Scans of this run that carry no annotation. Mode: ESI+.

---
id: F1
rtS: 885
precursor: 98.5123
mass_to_charge: [78.9994, 87.0046, 90.9493, 96.0102, 97.0097]
intensity: [49, 999, 63, 740, 121]

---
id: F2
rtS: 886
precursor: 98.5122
mass_to_charge: [86.0069, 87.0045, 90.9479, 96.0091, 97.0110]
intensity: [72, 999, 97, 760, 42]

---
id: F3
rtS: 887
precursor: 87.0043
mass_to_charge: [86.0068, 87.0038, 87.5028]
intensity: [617, 999, 173]

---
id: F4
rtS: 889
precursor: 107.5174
mass_to_charge: [85.9391, 86.0073, 87.0023, 95.0110, 96.0104, 99.0105, 100.1199, 104.0165, 106.0001]
intensity: [50, 999, 77, 621, 85, 119, 53, 98, 79]

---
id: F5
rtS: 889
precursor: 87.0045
mass_to_charge: [84.0173, 85.1167, 87.0051]
intensity: [380, 362, 999]

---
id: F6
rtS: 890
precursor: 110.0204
mass_to_charge: [77.9990, 86.0057, 87.0044, 96.0097, 98.0144, 99.0131, 105.0143, 110.0208]
intensity: [62, 43, 999, 785, 77, 288, 79, 113]

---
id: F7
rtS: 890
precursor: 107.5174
mass_to_charge: [77.9981, 78.9294, 85.9315, 86.0059, 87.0037, 88.9623, 94.9925, 95.0125, 97.9492, 98.0165, 99.0110]
intensity: [87, 79, 115, 999, 133, 148, 101, 786, 94, 133, 112]

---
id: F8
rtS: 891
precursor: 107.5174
mass_to_charge: [77.0023, 86.0059, 87.0055, 94.9838, 95.0128, 98.0121, 104.0194]
intensity: [131, 999, 112, 43, 708, 52, 52]

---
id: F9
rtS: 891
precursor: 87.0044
mass_to_charge: [76.9948, 87.0056]
intensity: [444, 999]

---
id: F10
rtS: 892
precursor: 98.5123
mass_to_charge: [86.0062, 87.0046, 90.9470, 96.0095]
intensity: [81, 973, 62, 999]

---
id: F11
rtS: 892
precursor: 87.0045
mass_to_charge: [79.0181, 87.0041]
intensity: [254, 999]

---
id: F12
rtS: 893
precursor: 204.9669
mass_to_charge: [105.0320, 113.9664, 114.9719, 122.9682, 124.0181, 125.9881, 128.9391, 133.9629, 139.9874, 155.0445, 159.9512, 159.9734, 160.0159, 163.9373, 171.0668, 171.9985, 175.0742, 177.0379, 177.9745, 178.9800, 181.0341, 186.0290, 186.9557, 188.8763, 192.0418, 195.9726, 201.8938, 204.9690]
intensity: [94, 98, 213, 147, 106, 74, 74, 115, 102, 74, 106, 291, 270, 90, 111, 86, 86, 123, 78, 111, 151, 123, 90, 86, 999, 94, 78, 389]

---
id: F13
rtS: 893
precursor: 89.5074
mass_to_charge: [77.9997, 87.0047]
intensity: [47, 999]

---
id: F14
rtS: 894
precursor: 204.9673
mass_to_charge: [105.0325, 109.9893, 128.9503, 140.0021, 141.9587, 145.9255, 146.9589, 150.9873, 157.0667, 159.9740, 160.0167, 163.9432, 165.0643, 168.0532, 169.0280, 172.0892, 175.0190, 179.9504, 181.0375, 181.9560, 183.9561, 186.9481, 191.9442, 192.0388, 195.0099, 197.8960, 199.9700, 200.0838]
intensity: [207, 128, 442, 164, 321, 221, 157, 221, 164, 157, 414, 500, 193, 171, 285, 128, 207, 193, 193, 193, 171, 185, 143, 999, 150, 250, 164, 136]

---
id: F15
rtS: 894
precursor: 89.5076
mass_to_charge: [77.9994, 87.0045]
intensity: [47, 999]

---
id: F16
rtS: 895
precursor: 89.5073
mass_to_charge: [87.0045]
intensity: [999]

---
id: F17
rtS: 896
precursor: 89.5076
mass_to_charge: [86.0077, 87.0046]
intensity: [61, 999]

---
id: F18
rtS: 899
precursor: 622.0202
mass_to_charge: [103.0052, 214.9987, 215.1883, 245.9435, 246.9205, 247.9347, 264.9210, 267.9384, 268.9521, 269.9317, 270.9371, 289.9455, 290.9296, 291.9433, 309.9521, 311.9049, 331.9525, 353.9655, 393.9803, 409.8159, 411.9874, 419.7275, 442.6721, 457.9779, 534.3092, 540.4124, 552.6985, 573.0168]
intensity: [403, 492, 552, 671, 775, 581, 447, 432, 462, 999, 447, 924, 701, 581, 567, 477, 641, 522, 686, 447, 492, 581, 462, 432, 418, 581, 477, 492]

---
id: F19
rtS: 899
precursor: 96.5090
mass_to_charge: [86.0061, 87.0047, 90.9320, 90.9479]
intensity: [387, 999, 41, 129]

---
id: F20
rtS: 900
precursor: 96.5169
mass_to_charge: [78.0036, 87.0046, 90.9495, 95.0140]
intensity: [42, 999, 122, 84]

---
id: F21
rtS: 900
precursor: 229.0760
mass_to_charge: [97.9750, 113.9650, 114.9710, 118.9397, 123.9496, 125.9671, 128.0609, 128.9500, 135.9472, 141.0683, 142.9656, 143.9960, 145.9287, 146.9604, 159.9697, 163.9392, 164.9370, 175.0323, 181.9508, 185.0589, 186.9207, 186.9578, 187.0388, 204.9658, 205.9688, 210.9448, 213.0312, 213.0521]
intensity: [73, 89, 512, 141, 112, 64, 102, 168, 71, 89, 75, 71, 290, 112, 91, 999, 77, 79, 924, 60, 60, 645, 79, 520, 64, 60, 60, 75]

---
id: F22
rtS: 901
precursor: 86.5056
mass_to_charge: [74.9396, 84.9593]
intensity: [999, 964]

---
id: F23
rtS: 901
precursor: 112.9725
mass_to_charge: [79.0001, 87.0039, 88.0045, 89.0026, 90.9478, 91.0028, 97.0098, 97.1135, 98.0077, 100.9445, 101.0099, 106.0160, 107.0131, 108.9588]
intensity: [95, 137, 351, 301, 775, 42, 999, 49, 347, 156, 56, 484, 178, 138]

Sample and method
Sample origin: Citrus sinensis
MS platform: maXis 4G
Preparation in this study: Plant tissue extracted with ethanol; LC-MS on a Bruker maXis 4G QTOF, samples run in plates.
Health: Survivor
Hlb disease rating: 1
Material: Leaf
Genotype: rootstock: Swingle
Strain: Hamlin
Title: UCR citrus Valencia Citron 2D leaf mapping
